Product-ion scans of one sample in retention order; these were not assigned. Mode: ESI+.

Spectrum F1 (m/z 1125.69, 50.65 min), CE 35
# m/z (Th)|rel_int
865.45|3
995.55|4
996.47|8
1038.78|3
1039.61|5
1066.53|41
1067.56|100
1068.64|5
1097.66|3
1106.55|8
1107.59|30

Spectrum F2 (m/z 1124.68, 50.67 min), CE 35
# m/z (Th)|rel_int
863.47|2
864.51|4
949.63|2
994.47|4
995.52|8
1037.56|3
1038.58|7
1062.78|2
1065.56|36
1066.55|100
1067.64|6
1096.56|3
1105.74|9
1106.64|24

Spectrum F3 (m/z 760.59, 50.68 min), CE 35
# m/z (Th)|rel_int
333.09|18
345.51|18
389.31|23
478.05|66
478.78|22
496.35|100
504.38|78
505.42|28
522.19|22
577.31|26
605.27|23
619.51|91
723.23|34
742.19|53

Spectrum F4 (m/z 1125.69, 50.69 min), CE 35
# m/z (Th)|rel_int
864.49|3
865.40|3
995.61|9
996.52|7
1038.66|5
1039.59|6
1065.97|19
1066.63|87
1067.55|100
1068.59|3
1096.54|3
1097.59|3
1106.54|23
1107.56|30

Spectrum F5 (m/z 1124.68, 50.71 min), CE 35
# m/z (Th)|rel_int
863.49|4
864.48|3
949.56|3
994.57|9
995.55|7
1037.64|6
1038.64|7
1065.57|100
1066.57|89
1067.59|3
1095.50|4
1096.57|3
1105.55|22
1106.55|25

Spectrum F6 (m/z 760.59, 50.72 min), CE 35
# m/z (Th)|rel_int
282.85|10
332.00|11
478.33|42
479.62|12
496.42|69
504.44|100
534.46|11
547.07|11
576.55|26
597.64|18
616.49|13
619.38|75
741.90|18
742.70|10

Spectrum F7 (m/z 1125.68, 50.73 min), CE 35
# m/z (Th)|rel_int
864.47|3
865.46|2
899.49|2
995.55|8
996.55|7
1038.62|4
1039.58|6
1066.55|100
1067.57|90
1068.55|3
1096.62|3
1097.60|4
1106.60|22
1107.61|26

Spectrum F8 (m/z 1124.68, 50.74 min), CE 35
# m/z (Th)|rel_int
863.48|3
864.50|3
949.61|2
994.49|4
995.48|9
1037.72|3
1038.64|7
1062.79|2
1065.56|40
1066.54|100
1067.48|6
1096.63|3
1105.57|8
1106.59|30

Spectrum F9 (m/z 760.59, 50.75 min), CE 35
# m/z (Th)|rel_int
309.42|9
447.76|9
467.33|18
478.33|33
496.14|58
504.32|39
504.98|18
577.63|19
583.30|10
618.75|17
619.46|100
631.88|14
741.50|22
743.98|12

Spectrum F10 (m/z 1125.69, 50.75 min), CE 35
# m/z (Th)|rel_int
864.48|2
865.44|3
995.70|5
996.61|7
1038.72|3
1039.64|6
1066.48|52
1067.56|100
1068.50|4
1097.62|3
1106.76|12
1107.65|24

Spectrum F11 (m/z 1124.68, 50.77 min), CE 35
# m/z (Th)|rel_int
863.45|3
864.50|4
994.51|7
995.55|9
1037.51|5
1038.56|6
1065.56|80
1066.55|100
1067.55|7
1095.61|3
1096.61|3
1105.57|19
1106.59|23

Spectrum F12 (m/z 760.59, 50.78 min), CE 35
# m/z (Th)|rel_int
356.30|9
429.14|13
457.19|13
478.60|50
496.49|58
504.36|46
547.21|15
548.72|43
577.10|25
577.77|9
619.51|100
663.80|24
717.36|9
725.16|23

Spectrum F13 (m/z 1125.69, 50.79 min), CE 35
# m/z (Th)|rel_int
864.46|4
865.45|3
995.54|7
996.53|8
1038.66|5
1039.54|6
1065.82|10
1066.69|95
1067.60|100
1068.62|5
1096.48|3
1097.64|4
1106.53|21
1107.58|28

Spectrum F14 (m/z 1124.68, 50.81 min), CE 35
# m/z (Th)|rel_int
863.47|3
864.56|4
899.43|2
949.57|3
994.52|4
995.50|9
1038.52|8
1065.65|46
1066.57|100
1067.63|6
1096.60|4
1105.69|8
1106.62|27

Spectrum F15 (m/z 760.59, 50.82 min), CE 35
# m/z (Th)|rel_int
324.93|11
329.37|10
428.70|16
444.31|12
478.41|26
496.39|22
504.37|100
529.17|20
619.25|30
620.01|11
647.51|14
685.04|20
693.21|12
742.32|45

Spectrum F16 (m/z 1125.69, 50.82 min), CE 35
# m/z (Th)|rel_int
864.48|3
865.55|2
995.55|6
996.50|8
1038.56|4
1039.56|7
1066.52|76
1067.59|100
1068.54|5
1096.61|2
1097.68|5
1106.55|16
1107.58|28

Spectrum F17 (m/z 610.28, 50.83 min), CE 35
# m/z (Th)|rel_int
174.09|4
195.12|18
236.18|10
365.16|12
366.29|5
368.18|11
397.21|92
398.19|22
434.23|3
436.17|11
448.21|100
449.19|22
577.24|21
578.26|7

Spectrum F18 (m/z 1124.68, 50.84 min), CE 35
# m/z (Th)|rel_int
863.42|3
864.53|4
994.52|6
995.54|8
1037.57|4
1038.59|6
1065.55|63
1066.54|100
1067.64|6
1095.58|3
1096.67|3
1105.58|14
1106.56|26
1107.64|2

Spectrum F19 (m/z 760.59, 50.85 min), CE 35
# m/z (Th)|rel_int
407.39|12
437.44|13
462.47|19
478.51|10
496.26|55
504.27|88
505.56|15
532.48|10
577.36|19
618.73|15
619.34|100
686.51|23
687.88|11
703.23|12

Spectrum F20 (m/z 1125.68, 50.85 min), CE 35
# m/z (Th)|rel_int
864.46|3
865.48|3
995.50|3
996.60|9
1038.65|2
1039.59|6
1063.64|2
1065.82|4
1066.71|36
1067.58|100
1068.55|5
1097.59|4
1106.68|7
1107.60|27

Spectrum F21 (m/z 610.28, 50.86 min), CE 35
# m/z (Th)|rel_int
195.04|17
236.15|9
365.24|12
366.18|4
368.15|10
369.12|3
397.21|94
398.24|22
436.04|14
437.22|3
448.14|100
449.19|24
577.21|24
578.23|8

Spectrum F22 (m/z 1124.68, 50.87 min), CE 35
# m/z (Th)|rel_int
864.52|4
994.54|3
995.56|8
1037.63|2
1038.65|5
1065.58|31
1066.58|100
1067.65|9
1096.63|3
1105.56|7
1106.58|26
1107.73|2

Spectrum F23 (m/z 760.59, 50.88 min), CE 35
# m/z (Th)|rel_int
351.21|11
457.52|15
478.29|24
496.44|20
503.95|9
504.55|19
506.61|11
577.48|15
597.60|8
619.54|100
629.10|12
697.67|10
704.57|10
742.51|20

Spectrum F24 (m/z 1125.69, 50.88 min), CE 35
# m/z (Th)|rel_int
864.50|4
865.55|3
950.55|3
995.59|10
996.59|8
1038.62|6
1039.64|6
1065.99|24
1066.62|100
1067.57|100
1096.54|4
1097.55|4
1106.55|30
1107.59|28

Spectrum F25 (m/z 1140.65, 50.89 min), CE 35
# m/z (Th)|rel_int
1010.47|4
1011.59|5
1053.53|3
1054.58|4
1081.53|83
1082.54|100
1083.51|5
1111.56|3
1112.61|2
1121.56|30
1122.54|44

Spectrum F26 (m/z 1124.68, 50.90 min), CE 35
# m/z (Th)|rel_int
863.55|3
864.49|4
949.59|2
994.48|6
995.53|8
1037.56|5
1038.52|6
1065.54|74
1066.57|100
1067.64|5
1095.71|3
1096.61|3
1105.55|18
1106.60|27

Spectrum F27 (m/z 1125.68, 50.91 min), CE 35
# m/z (Th)|rel_int
864.48|2
865.48|3
995.51|4
996.55|8
1038.75|3
1039.60|5
1065.64|3
1066.59|36
1067.55|100
1068.62|5
1097.63|4
1106.72|9
1107.61|26

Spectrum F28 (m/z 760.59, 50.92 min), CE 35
# m/z (Th)|rel_int
283.19|7
335.25|12
406.60|11
416.10|10
445.12|10
478.44|22
496.39|29
504.35|58
553.81|36
577.14|8
588.46|7
593.26|9
619.29|100
742.81|15

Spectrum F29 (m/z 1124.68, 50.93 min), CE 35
# m/z (Th)|rel_int
863.45|4
864.46|4
994.53|6
995.52|8
1037.52|4
1038.53|6
1065.56|66
1066.54|100
1067.57|5
1095.60|3
1096.63|3
1105.60|15
1106.58|26

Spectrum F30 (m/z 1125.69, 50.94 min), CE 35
# m/z (Th)|rel_int
864.48|3
865.45|3
950.52|2
995.59|4
996.57|7
1038.69|3
1039.63|5
1066.52|49
1067.52|100
1068.47|5
1097.58|3
1106.77|13
1107.61|25

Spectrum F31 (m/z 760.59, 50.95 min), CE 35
# m/z (Th)|rel_int
375.44|25
376.85|17
422.57|23
445.20|16
478.34|24
496.49|55
504.44|63
509.50|21
527.98|14
577.36|14
601.33|14
619.44|100
642.36|14
705.48|15

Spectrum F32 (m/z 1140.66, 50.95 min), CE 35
# m/z (Th)|rel_int
1010.59|3
1011.53|5
1053.59|2
1054.53|5
1081.57|46
1082.52|100
1083.59|5
1112.59|2
1121.51|16
1122.52|40

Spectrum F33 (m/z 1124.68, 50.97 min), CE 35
# m/z (Th)|rel_int
863.42|5
864.51|3
898.44|2
994.53|8
995.53|8
1037.54|5
1038.56|5
1065.61|100
1066.58|91
1067.61|5
1095.50|3
1096.55|3
1105.57|24
1106.60|25

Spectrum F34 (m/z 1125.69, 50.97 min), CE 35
# m/z (Th)|rel_int
864.48|4
865.56|3
899.52|2
995.54|7
996.50|7
1038.52|5
1039.53|5
1066.55|100
1067.55|99
1068.61|4
1096.65|4
1097.61|4
1106.58|18
1107.58|28

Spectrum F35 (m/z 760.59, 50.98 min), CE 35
# m/z (Th)|rel_int
271.30|20
283.33|11
328.88|10
389.53|14
422.64|12
478.36|33
496.26|80
504.35|100
619.52|66
637.69|13
661.04|11
728.64|13
732.32|10
743.31|11

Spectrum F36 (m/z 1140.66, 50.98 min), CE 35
# m/z (Th)|rel_int
880.40|2
1010.50|2
1011.49|5
1053.53|3
1054.58|5
1081.52|65
1082.51|100
1083.65|3
1112.53|3
1121.61|27
1122.56|38

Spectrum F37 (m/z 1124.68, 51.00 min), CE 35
# m/z (Th)|rel_int
863.41|3
864.43|3
994.53|4
995.51|8
1037.56|3
1038.55|6
1065.57|45
1066.53|100
1067.62|6
1095.79|2
1096.65|3
1105.60|10
1106.63|26

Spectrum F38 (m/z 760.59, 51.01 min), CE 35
# m/z (Th)|rel_int
329.59|17
381.37|16
405.47|21
478.36|89
482.52|26
496.44|45
504.41|61
599.57|17
619.02|36
619.63|100
703.50|15
723.63|14
732.95|14
742.45|28

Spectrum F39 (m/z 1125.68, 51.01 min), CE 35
# m/z (Th)|rel_int
864.41|4
865.50|3
995.60|9
996.56|7
1038.62|6
1039.58|6
1065.91|15
1066.58|95
1067.55|100
1068.59|4
1096.52|3
1097.68|4
1106.61|26
1107.59|27

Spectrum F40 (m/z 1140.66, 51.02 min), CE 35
# m/z (Th)|rel_int
1010.59|2
1011.55|5
1053.45|2
1054.53|5
1081.68|41
1082.56|100
1083.60|6
1112.48|3
1121.68|15
1122.55|39

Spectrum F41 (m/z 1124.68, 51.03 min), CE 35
# m/z (Th)|rel_int
863.41|2
864.42|3
949.57|2
995.52|9
1038.58|5
1062.67|2
1065.78|37
1066.62|100
1067.64|7
1096.68|3
1105.47|4
1106.57|26

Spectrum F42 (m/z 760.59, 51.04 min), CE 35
# m/z (Th)|rel_int
315.12|7
318.24|9
334.52|12
341.03|14
419.29|10
424.36|7
440.17|11
478.18|36
496.35|29
504.21|41
505.99|11
619.57|100
742.55|15
743.70|7

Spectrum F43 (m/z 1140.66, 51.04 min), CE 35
# m/z (Th)|rel_int
1011.41|6
1054.57|5
1081.72|39
1082.53|100
1083.55|8
1112.41|3
1121.71|12
1122.56|42
1123.51|2

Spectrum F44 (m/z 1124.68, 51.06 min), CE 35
# m/z (Th)|rel_int
863.52|3
864.49|4
949.60|2
994.55|7
995.53|9
1037.59|5
1038.56|5
1065.58|65
1066.55|100
1067.65|7
1095.61|3
1096.56|3
1105.54|17
1106.55|26

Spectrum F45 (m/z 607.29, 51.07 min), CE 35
# m/z (Th)|rel_int
395.30|4
473.26|2
547.25|100
548.26|19
575.25|6
579.29|2

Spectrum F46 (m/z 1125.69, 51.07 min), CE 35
# m/z (Th)|rel_int
864.47|3
865.49|3
995.66|8
996.60|6
1038.64|5
1039.66|5
1065.94|14
1066.65|69
1067.57|100
1068.67|3
1096.54|2
1097.53|4
1106.60|19
1107.60|27

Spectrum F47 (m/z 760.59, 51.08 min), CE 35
# m/z (Th)|rel_int
236.26|17
328.94|13
391.39|21
478.35|44
496.43|39
498.29|16
504.36|72
522.61|18
553.83|75
577.25|18
619.47|100
627.38|11
668.08|15
743.35|26

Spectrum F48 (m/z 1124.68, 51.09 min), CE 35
# m/z (Th)|rel_int
863.36|3
864.40|3
994.56|6
995.57|8
1037.65|4
1038.60|6
1062.59|2
1065.55|67
1066.56|100
1067.55|6
1095.51|2
1096.59|3
1105.54|15
1106.55|24

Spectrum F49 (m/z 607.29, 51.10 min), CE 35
# m/z (Th)|rel_int
395.21|3
547.32|100
548.27|19
575.22|6
579.37|3

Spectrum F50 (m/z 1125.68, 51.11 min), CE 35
# m/z (Th)|rel_int
864.44|3
865.46|3
950.70|2
995.51|4
996.61|8
1039.65|5
1063.73|2
1065.63|4
1066.69|33
1067.56|100
1068.68|4
1097.51|4
1106.73|6
1107.58|28

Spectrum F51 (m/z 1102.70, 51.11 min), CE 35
# m/z (Th)|rel_int
339.16|13
485.35|24
486.34|21
496.36|15
497.39|12
647.33|27
648.38|32
665.26|71
666.29|100
892.51|8
971.30|9
1044.30|25
1083.70|9
1084.49|46

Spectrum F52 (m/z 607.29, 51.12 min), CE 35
# m/z (Th)|rel_int
395.30|2
547.24|100
548.27|17
575.26|5
579.25|2

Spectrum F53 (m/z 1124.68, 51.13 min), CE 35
# m/z (Th)|rel_int
863.35|2
864.47|3
899.53|2
994.53|4
995.55|8
1038.59|7
1062.71|2
1065.56|31
1066.58|100
1067.55|7
1096.59|4
1105.55|7
1106.61|26
1107.57|2

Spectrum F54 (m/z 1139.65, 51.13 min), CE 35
# m/z (Th)|rel_int
879.48|2
1010.49|5
1053.54|5
1081.53|100
1082.64|9
1111.62|2
1121.51|38
1122.60|3

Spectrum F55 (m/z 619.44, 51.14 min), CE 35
# m/z (Th)|rel_int
251.30|30
261.26|32
352.30|46
380.32|44
389.48|40
391.25|31
407.30|44
526.32|67
527.47|33
539.50|26
544.49|26
561.55|29
600.35|92
601.43|100

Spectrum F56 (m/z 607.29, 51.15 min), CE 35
# m/z (Th)|rel_int
547.31|100
548.32|18
575.24|5
579.31|3

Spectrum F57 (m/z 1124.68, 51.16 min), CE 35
# m/z (Th)|rel_int
863.46|4
864.42|3
898.49|2
949.56|3
994.47|7
995.54|7
1037.52|3
1038.58|6
1065.53|69
1066.53|100
1067.55|6
1096.57|4
1105.57|16
1106.55|28

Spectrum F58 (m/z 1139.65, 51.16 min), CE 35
# m/z (Th)|rel_int
1010.50|5
1053.50|5
1081.47|100
1082.56|10
1111.58|2
1121.53|39
1122.57|4

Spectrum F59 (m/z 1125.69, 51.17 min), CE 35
# m/z (Th)|rel_int
864.44|3
865.45|3
950.62|2
995.51|5
996.56|7
1038.66|3
1039.62|6
1065.59|4
1066.57|56
1067.54|100
1068.53|4
1097.66|3
1106.53|12
1107.58|29

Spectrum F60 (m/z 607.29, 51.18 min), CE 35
# m/z (Th)|rel_int
473.21|2
547.26|100
548.27|18
575.28|6
579.23|2

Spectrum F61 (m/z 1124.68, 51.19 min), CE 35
# m/z (Th)|rel_int
863.42|2
864.51|3
949.56|2
994.42|5
995.57|6
1037.51|3
1038.59|7
1062.64|2
1065.49|60
1066.54|100
1067.53|6
1096.56|3
1105.61|16
1106.58|26

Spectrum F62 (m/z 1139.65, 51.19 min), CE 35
# m/z (Th)|rel_int
1010.51|5
1053.54|4
1081.51|100
1082.55|9
1111.59|3
1121.53|42
1122.60|4

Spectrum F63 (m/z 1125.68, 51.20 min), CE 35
# m/z (Th)|rel_int
864.53|3
899.55|2
995.60|8
996.58|7
1038.52|6
1039.60|4
1066.54|100
1067.56|74
1068.58|3
1096.57|3
1097.63|2
1106.56|21
1107.59|21

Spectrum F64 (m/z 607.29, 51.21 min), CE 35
# m/z (Th)|rel_int
547.29|100
548.27|17
575.19|6
579.30|3

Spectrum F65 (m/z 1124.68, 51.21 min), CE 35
# m/z (Th)|rel_int
863.42|3
864.48|3
994.74|5
995.58|8
1037.56|3
1038.56|7
1065.62|63
1066.57|100
1067.57|6
1095.55|2
1096.57|3
1105.55|11
1106.56|27

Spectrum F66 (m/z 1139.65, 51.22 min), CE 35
# m/z (Th)|rel_int
1010.39|4
1053.43|4
1081.54|100
1082.60|7
1121.53|39
1122.64|3

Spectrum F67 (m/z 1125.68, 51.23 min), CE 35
# m/z (Th)|rel_int
864.56|3
995.60|7
996.55|4
1038.59|5
1039.64|3
1066.55|100
1067.55|50
1096.60|3
1106.58|24
1107.58|15

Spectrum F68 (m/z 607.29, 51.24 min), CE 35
# m/z (Th)|rel_int
547.26|100
548.30|16
575.27|5
579.30|2

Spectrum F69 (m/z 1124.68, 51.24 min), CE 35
# m/z (Th)|rel_int
863.51|2
864.57|4
949.59|3
994.50|6
995.52|9
1037.57|3
1038.58|7
1065.73|70
1066.60|100
1067.63|6
1095.65|2
1096.68|4
1105.63|12
1106.63|30

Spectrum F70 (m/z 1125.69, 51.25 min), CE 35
# m/z (Th)|rel_int
864.55|3
865.46|3
995.54|6
996.53|8
1038.53|3
1039.57|6
1066.48|59
1067.54|100
1068.52|4
1097.62|4
1106.58|12
1107.57|27

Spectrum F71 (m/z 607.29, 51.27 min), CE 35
# m/z (Th)|rel_int
547.28|100
548.26|18
575.22|6
579.33|2

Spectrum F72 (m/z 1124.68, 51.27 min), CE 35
# m/z (Th)|rel_int
863.44|4
864.54|3
898.51|2
994.59|7
995.57|8
1037.48|4
1038.55|6
1065.55|88
1066.55|100
1067.56|5
1095.61|3
1096.58|2
1105.54|19
1106.54|27

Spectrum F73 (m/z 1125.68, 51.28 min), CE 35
# m/z (Th)|rel_int
864.45|3
865.49|2
995.75|5
996.57|7
1038.74|2
1039.65|6
1065.76|5
1066.59|36
1067.55|100
1068.58|4
1097.54|4
1106.51|8
1107.55|31

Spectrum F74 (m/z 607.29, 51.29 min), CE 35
# m/z (Th)|rel_int
547.26|100
548.36|18
575.23|6
579.30|3

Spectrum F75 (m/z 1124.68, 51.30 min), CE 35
# m/z (Th)|rel_int
863.39|4
864.53|3
948.56|2
994.56|8
995.53|7
1037.61|5
1038.55|5
1065.60|100
1066.55|81
1067.55|3
1095.58|4
1096.62|3
1105.55|23
1106.59|21

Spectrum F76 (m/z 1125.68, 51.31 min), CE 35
# m/z (Th)|rel_int
864.51|4
865.42|3
950.61|3
995.58|7
996.56|10
1038.49|5
1039.58|8
1066.05|21
1066.82|100
1067.63|95
1068.57|5
1097.57|4
1106.54|19
1107.55|32

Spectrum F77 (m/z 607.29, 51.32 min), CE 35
# m/z (Th)|rel_int
547.27|100
548.28|19
575.27|5
579.26|3

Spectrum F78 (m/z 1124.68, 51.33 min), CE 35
# m/z (Th)|rel_int
863.53|2
864.47|3
994.47|2
995.55|9
1037.51|3
1038.61|6
1065.51|30
1066.53|100
1067.47|6
1096.57|3
1105.67|6
1106.60|24

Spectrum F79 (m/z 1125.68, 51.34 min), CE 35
# m/z (Th)|rel_int
865.51|3
950.69|3
995.43|6
996.55|7
1038.69|3
1039.57|6
1063.68|2
1065.95|7
1066.66|51
1067.60|100
1068.60|4
1097.61|4
1106.70|15
1107.63|24

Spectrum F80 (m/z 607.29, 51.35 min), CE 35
# m/z (Th)|rel_int
473.34|2
547.29|100
548.26|19
575.17|6

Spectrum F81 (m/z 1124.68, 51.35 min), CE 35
# m/z (Th)|rel_int
863.34|3
864.50|3
949.58|2
994.52|6
995.55|8
1037.57|3
1038.60|7
1065.53|60
1066.55|100
1067.57|6
1095.51|2
1096.56|4
1105.52|15
1106.56|27

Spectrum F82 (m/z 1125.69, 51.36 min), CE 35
# m/z (Th)|rel_int
864.45|4
865.42|3
899.47|2
995.49|8
996.54|7
1038.54|5
1039.63|6
1066.49|100
1067.54|99
1068.61|4
1096.58|3
1097.57|3
1106.61|22
1107.57|26

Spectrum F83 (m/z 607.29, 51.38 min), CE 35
# m/z (Th)|rel_int
547.28|100
548.26|19
575.21|6
579.33|3

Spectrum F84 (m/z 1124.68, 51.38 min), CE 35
# m/z (Th)|rel_int
863.41|2
864.50|4
949.67|2
994.55|5
995.53|8
1037.53|3
1038.60|7
1062.62|2
1065.52|52
1066.55|100
1067.59|6
1096.62|3
1105.55|10
1106.54|24

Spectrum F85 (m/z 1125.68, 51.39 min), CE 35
# m/z (Th)|rel_int
864.47|2
865.51|4
950.52|2
995.66|4
996.57|8
1038.79|2
1039.53|5
1065.47|2
1066.67|38
1067.59|100
1068.58|4
1097.58|5
1106.49|5
1107.55|31

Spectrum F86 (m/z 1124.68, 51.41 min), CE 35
# m/z (Th)|rel_int
863.58|3
864.44|3
994.58|8
995.55|9
1037.55|4
1038.53|7
1065.56|81
1066.59|100
1067.67|5
1095.45|3
1096.61|3
1105.53|18
1106.58|27

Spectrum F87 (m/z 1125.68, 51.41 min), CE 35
# m/z (Th)|rel_int
864.41|4
865.42|2
994.91|3
995.58|6
996.53|6
1038.50|6
1039.60|5
1066.50|100
1067.56|76
1068.54|2
1096.62|3
1097.65|3
1106.60|24
1107.56|23

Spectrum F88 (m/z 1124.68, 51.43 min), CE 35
# m/z (Th)|rel_int
863.35|2
864.41|3
994.55|4
995.60|8
1037.54|2
1038.58|7
1065.58|49
1066.61|100
1067.65|6
1096.48|3
1105.58|11
1106.57|26

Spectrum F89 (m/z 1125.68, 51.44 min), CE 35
# m/z (Th)|rel_int
864.36|3
865.52|3
950.54|2
995.56|7
996.49|8
1038.55|5
1039.54|6
1066.50|81
1067.55|100
1068.71|3
1096.58|3
1097.58|4
1106.56|18
1107.59|27

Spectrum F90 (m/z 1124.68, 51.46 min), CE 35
# m/z (Th)|rel_int
863.44|4
864.41|3
898.49|2
994.55|8
995.51|8
1037.62|5
1038.58|6
1065.53|89
1066.54|100
1067.63|5
1095.59|3
1096.65|4
1105.58|21
1106.60|26

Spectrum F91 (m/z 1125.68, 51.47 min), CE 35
# m/z (Th)|rel_int
864.38|2
865.43|3
995.55|4
996.53|6
1038.45|2
1039.58|6
1066.50|43
1067.55|100
1068.63|6
1097.65|3
1106.80|10
1107.64|26

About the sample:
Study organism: Spinacia oleracea
Instrument: LTQ-FT (Thermo Fisher Scientific)
This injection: tissue: leaf; treatment: normal film; cultivar: Nihon
Accession: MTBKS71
